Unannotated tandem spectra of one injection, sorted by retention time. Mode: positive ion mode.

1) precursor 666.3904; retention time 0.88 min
peak_mz & I \\
133.085 & 3 \\
635.272 & 5 \\
636.826 & 5 \\
666.388 & 100 \\
666.395 & 88 \\

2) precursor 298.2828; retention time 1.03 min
peak_mz & I \\
59.061 & 9 \\
150.139 & 9 \\
240.177 & 9 \\
248.238 & 9 \\
248.244 & 14 \\
256.964 & 24 \\
256.968 & 24 \\
266.250 & 19 \\
298.278 & 62 \\
298.283 & 100 \\

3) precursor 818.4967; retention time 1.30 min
peak_mz & I \\
59.063 & 5 \\
756.715 & 11 \\
818.489 & 61 \\
818.497 & 55 \\
818.509 & 100 \\

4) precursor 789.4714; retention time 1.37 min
peak_mz & I \\
769.898 & 11 \\
789.465 & 100 \\
789.481 & 68 \\

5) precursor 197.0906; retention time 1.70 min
peak_mz & I \\
86.066 & 20 \\
113.030 & 39 \\
152.924 & 61 \\
155.079 & 61 \\
155.082 & 100 \\
155.124 & 39 \\
197.088 & 80 \\

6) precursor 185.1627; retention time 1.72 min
peak_mz & I \\
84.084 & 76 \\
108.081 & 49 \\
126.086 & 49 \\
144.036 & 49 \\
185.163 & 100 \\

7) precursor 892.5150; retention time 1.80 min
peak_mz & I \\
542.308 & 10 \\
892.506 & 100 \\
892.523 & 68 \\

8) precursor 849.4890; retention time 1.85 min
peak_mz & I \\
409.320 & 4 \\
849.477 & 73 \\
849.485 & 73 \\
849.498 & 100 \\

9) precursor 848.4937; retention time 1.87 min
peak_mz & I \\
117.095 & 6 \\
848.492 & 100 \\
848.501 & 100 \\

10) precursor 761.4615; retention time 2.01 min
peak_mz & I \\
700.774 & 24 \\
761.455 & 100 \\

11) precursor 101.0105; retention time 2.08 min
peak_mz & I \\
56.986 & 20 \\
59.054 & 20 \\
59.062 & 100 \\
60.047 & 39 \\
60.082 & 20 \\
83.005 & 39 \\
83.089 & 20 \\
86.101 & 20 \\

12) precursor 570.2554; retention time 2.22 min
peak_mz & I \\
570.257 & 39 \\
570.325 & 32 \\
570.335 & 100 \\
570.345 & 68 \\
570.355 & 89 \\
570.362 & 85 \\
570.369 & 76 \\
570.446 & 74 \\
570.456 & 90 \\
570.463 & 84 \\

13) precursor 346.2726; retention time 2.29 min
peak_mz & I \\
59.066 & 4 \\
304.957 & 8 \\
329.004 & 20 \\
329.014 & 20 \\
329.170 & 4 \\
329.216 & 4 \\
329.268 & 4 \\
329.347 & 4 \\
346.272 & 88 \\
346.277 & 100 \\

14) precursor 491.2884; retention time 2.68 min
peak_mz & I \\
59.062 & 6 \\
119.083 & 6 \\
348.340 & 6 \\
371.164 & 6 \\
372.229 & 6 \\
379.171 & 12 \\
435.225 & 25 \\
491.281 & 69 \\
491.288 & 100 \\
491.294 & 75 \\

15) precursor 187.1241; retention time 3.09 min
peak_mz & I \\
55.062 & 4 \\
88.019 & 12 \\
104.996 & 8 \\
145.086 & 8 \\
145.098 & 15 \\
145.103 & 15 \\
169.971 & 12 \\
187.124 & 100 \\
187.128 & 61 \\

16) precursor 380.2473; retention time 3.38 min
peak_mz & I \\
102.129 & 14 \\
102.132 & 17 \\
251.093 & 7 \\
279.211 & 7 \\
321.196 & 17 \\
321.206 & 49 \\
321.214 & 53 \\
321.221 & 35 \\
363.309 & 11 \\
380.247 & 100 \\

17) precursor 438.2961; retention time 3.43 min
peak_mz & I \\
239.149 & 18 \\
284.296 & 9 \\
379.278 & 9 \\
421.345 & 27 \\
421.353 & 14 \\
421.362 & 23 \\
438.298 & 100 \\

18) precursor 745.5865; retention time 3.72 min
peak_mz & I \\
177.114 & 5 \\
365.199 & 5 \\
652.921 & 5 \\
657.909 & 5 \\
662.519 & 5 \\
679.534 & 5 \\
745.583 & 81 \\
745.594 & 100 \\

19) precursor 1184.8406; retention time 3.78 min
peak_mz & I \\
863.270 & 5 \\
937.164 & 5 \\
1064.955 & 5 \\
1078.076 & 5 \\
1080.680 & 5 \\
1092.080 & 5 \\
1094.439 & 5 \\
1121.883 & 5 \\
1184.836 & 89 \\
1184.855 & 100 \\

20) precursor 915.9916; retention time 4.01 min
peak_mz & I \\
104.111 & 5 \\
915.992 & 100 \\
916.004 & 79 \\

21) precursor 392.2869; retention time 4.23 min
peak_mz & I \\
149.018 & 30 \\
149.025 & 52 \\
150.027 & 30 \\
167.031 & 22 \\
167.035 & 22 \\
168.037 & 17 \\
279.157 & 17 \\
280.166 & 17 \\
392.284 & 83 \\
392.290 & 100 \\

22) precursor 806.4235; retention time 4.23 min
peak_mz & I \\
163.078 & 4 \\
806.412 & 100 \\
806.420 & 60 \\
806.432 & 88 \\

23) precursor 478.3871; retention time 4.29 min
peak_mz & I \\
59.061 & 4 \\
60.060 & 4 \\
88.110 & 55 \\
88.112 & 95 \\
88.116 & 36 \\
371.109 & 9 \\
382.308 & 4 \\
478.382 & 100 \\
478.391 & 100 \\

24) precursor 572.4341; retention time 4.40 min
peak_mz & I \\
133.081 & 5 \\
528.214 & 10 \\
537.480 & 10 \\
563.920 & 10 \\
572.430 & 100 \\
572.441 & 58 \\

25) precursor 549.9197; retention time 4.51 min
peak_mz & I \\
532.900 & 7 \\
541.381 & 11 \\
541.397 & 17 \\
541.404 & 31 \\
541.420 & 11 \\
541.900 & 7 \\
549.912 & 97 \\
549.919 & 100 \\

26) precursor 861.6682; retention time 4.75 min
peak_mz & I \\
801.959 & 6 \\
859.003 & 6 \\
861.659 & 100 \\
861.676 & 62 \\

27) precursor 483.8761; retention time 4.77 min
peak_mz & I \\
121.969 & 5 \\
466.839 & 10 \\
466.879 & 10 \\
475.355 & 37 \\
475.362 & 31 \\
475.368 & 21 \\
475.377 & 37 \\
475.867 & 10 \\
483.874 & 100 \\
483.883 & 69 \\

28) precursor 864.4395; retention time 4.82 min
peak_mz & I \\
864.417 & 30 \\
864.425 & 46 \\
864.433 & 60 \\
864.446 & 100 \\
864.454 & 57 \\
864.487 & 16 \\
864.500 & 16 \\
864.920 & 16 \\
864.928 & 29 \\
864.936 & 29 \\

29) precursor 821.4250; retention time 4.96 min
peak_mz & I \\
821.393 & 67 \\
821.402 & 71 \\
821.410 & 71 \\
821.418 & 96 \\
821.426 & 100 \\
821.434 & 50 \\
821.584 & 54 \\
821.600 & 62 \\
821.608 & 54 \\
821.616 & 45 \\

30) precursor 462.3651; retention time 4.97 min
peak_mz & I \\
341.016 & 16 \\
429.077 & 16 \\
429.082 & 28 \\
429.091 & 32 \\
445.110 & 64 \\
445.119 & 100 \\
445.125 & 64 \\
445.136 & 20 \\

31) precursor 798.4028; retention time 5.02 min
peak_mz & I \\
147.041 & 5 \\
798.395 & 69 \\
798.411 & 100 \\

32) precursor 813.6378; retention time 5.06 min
peak_mz & I \\
59.068 & 6 \\
689.787 & 13 \\
813.630 & 81 \\
813.638 & 100 \\

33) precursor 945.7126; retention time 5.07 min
peak_mz & I \\
750.414 & 4 \\
765.807 & 4 \\
945.702 & 100 \\
945.719 & 62 \\

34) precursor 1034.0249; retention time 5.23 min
peak_mz & I \\
1033.761 & 38 \\
1033.770 & 34 \\
1033.784 & 57 \\
1033.997 & 43 \\
1034.011 & 43 \\
1034.025 & 100 \\
1034.038 & 57 \\
1034.047 & 72 \\
1034.065 & 52 \\
1034.520 & 38 \\

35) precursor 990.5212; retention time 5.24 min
peak_mz & I \\
735.441 & 4 \\
990.508 & 100 \\
990.521 & 39 \\

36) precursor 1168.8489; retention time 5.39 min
peak_mz & I \\
764.877 & 6 \\
946.488 & 6 \\
1168.838 & 100 \\
1168.852 & 89 \\

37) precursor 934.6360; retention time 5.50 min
peak_mz & I \\
934.589 & 30 \\
934.598 & 30 \\
934.607 & 45 \\
934.615 & 45 \\
934.624 & 55 \\
934.632 & 60 \\
934.641 & 55 \\
934.650 & 100 \\
934.667 & 40 \\
934.689 & 20 \\

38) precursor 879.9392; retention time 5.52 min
peak_mz & I \\
148.040 & 4 \\
637.469 & 8 \\
879.936 & 69 \\
879.945 & 100 \\

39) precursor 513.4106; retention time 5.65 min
peak_mz & I \\
59.071 & 7 \\
504.870 & 15 \\
513.414 & 100 \\

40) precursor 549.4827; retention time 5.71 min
peak_mz & I \\
540.902 & 23 \\
549.480 & 100 \\
549.490 & 82 \\

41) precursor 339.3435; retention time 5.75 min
peak_mz & I \\
59.061 & 15 \\
59.070 & 15 \\
304.294 & 15 \\
322.327 & 15 \\
339.343 & 100 \\

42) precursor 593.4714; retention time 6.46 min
peak_mz & I \\
584.904 & 13 \\
593.468 & 100 \\

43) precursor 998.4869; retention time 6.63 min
peak_mz & I \\
266.128 & 5 \\
998.478 & 62 \\
998.487 & 100 \\

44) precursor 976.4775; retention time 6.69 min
peak_mz & I \\
976.431 & 11 \\
976.449 & 44 \\
976.467 & 100 \\
976.476 & 67 \\
976.489 & 30 \\
976.498 & 15 \\
976.515 & 22 \\
976.635 & 11 \\
976.953 & 18 \\
976.966 & 15 \\

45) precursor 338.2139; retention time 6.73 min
peak_mz & I \\
59.060 & 45 \\
59.064 & 45 \\
59.069 & 22 \\
320.184 & 11 \\
320.235 & 11 \\
320.267 & 11 \\
321.151 & 11 \\
321.183 & 11 \\
321.272 & 11 \\
338.212 & 100 \\

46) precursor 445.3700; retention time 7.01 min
peak_mz & I \\
59.062 & 100 \\
341.022 & 61 \\
428.381 & 80 \\
429.092 & 39 \\
445.367 & 100 \\

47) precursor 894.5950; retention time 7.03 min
peak_mz & I \\
184.085 & 5 \\
807.024 & 5 \\
814.854 & 5 \\
817.659 & 5 \\
894.583 & 53 \\
894.592 & 100 \\

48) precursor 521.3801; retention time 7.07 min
peak_mz & I \\
59.058 & 4 \\
504.303 & 8 \\
521.379 & 100 \\

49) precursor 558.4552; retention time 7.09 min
peak_mz & I \\
59.064 & 17 \\
452.894 & 5 \\
454.938 & 5 \\
458.438 & 5 \\
470.968 & 5 \\
471.063 & 5 \\
473.036 & 5 \\
514.943 & 11 \\
558.452 & 100 \\
558.458 & 50 \\

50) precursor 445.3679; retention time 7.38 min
peak_mz & I \\
59.062 & 18 \\
59.069 & 18 \\
289.280 & 24 \\
289.289 & 24 \\
428.369 & 11 \\
428.389 & 18 \\
429.091 & 24 \\
445.363 & 100 \\
445.369 & 71 \\

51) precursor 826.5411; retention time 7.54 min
peak_mz & I \\
549.475 & 26 \\
549.485 & 43 \\
549.492 & 43 \\
549.505 & 23 \\
809.508 & 23 \\
809.520 & 29 \\
809.528 & 20 \\
826.532 & 67 \\
826.540 & 100 \\

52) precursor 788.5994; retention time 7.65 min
peak_mz & I \\
701.566 & 11 \\
730.506 & 17 \\
730.529 & 27 \\
730.537 & 22 \\
730.548 & 27 \\
730.556 & 27 \\
788.589 & 100 \\
788.597 & 83 \\

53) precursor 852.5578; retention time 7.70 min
peak_mz & I \\
575.475 & 23 \\
575.492 & 50 \\
575.506 & 44 \\
575.512 & 30 \\
835.508 & 23 \\
835.528 & 40 \\
835.536 & 40 \\
835.561 & 30 \\
852.546 & 100 \\
852.567 & 91 \\

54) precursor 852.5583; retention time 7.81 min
peak_mz & I \\
575.490 & 45 \\
575.504 & 74 \\
575.511 & 50 \\
835.513 & 37 \\
835.521 & 35 \\
835.530 & 34 \\
835.538 & 42 \\
835.546 & 26 \\
852.552 & 93 \\
852.568 & 100 \\

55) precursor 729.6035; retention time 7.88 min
peak_mz & I \\
184.071 & 28 \\
729.607 & 100 \\

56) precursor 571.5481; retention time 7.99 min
peak_mz & I \\
562.905 & 10 \\
571.549 & 90 \\
571.556 & 100 \\

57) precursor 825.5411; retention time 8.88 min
peak_mz & I \\
767.577 & 6 \\
825.532 & 100 \\
825.544 & 84 \\

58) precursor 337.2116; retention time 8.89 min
peak_mz & I \\
59.061 & 73 \\
59.073 & 27 \\
60.987 & 4 \\
84.086 & 4 \\
102.125 & 4 \\
117.089 & 4 \\
142.138 & 4 \\
175.086 & 4 \\
337.210 & 77 \\
337.215 & 100 \\

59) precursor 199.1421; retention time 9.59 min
peak_mz & I \\
69.071 & 10 \\
98.978 & 16 \\
111.110 & 16 \\
111.116 & 21 \\
138.962 & 10 \\
157.084 & 10 \\
157.095 & 16 \\
158.012 & 100 \\
158.015 & 31 \\
158.020 & 21 \\

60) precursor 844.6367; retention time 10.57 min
peak_mz & I \\
786.562 & 23 \\
786.582 & 38 \\
786.590 & 42 \\
786.606 & 23 \\
835.575 & 28 \\
835.595 & 28 \\
835.603 & 28 \\
835.620 & 33 \\
844.625 & 48 \\
844.638 & 100 \\

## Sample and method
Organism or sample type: Homo sapiens
Preparation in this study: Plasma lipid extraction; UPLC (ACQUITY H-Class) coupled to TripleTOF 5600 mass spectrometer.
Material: plasma
Project: Comparable plasma lipid changes in patients with high-grade cervical intraepithelial neoplasia and patients with cervical cancer
Tags: Cervical cancer, Lipid metabolism
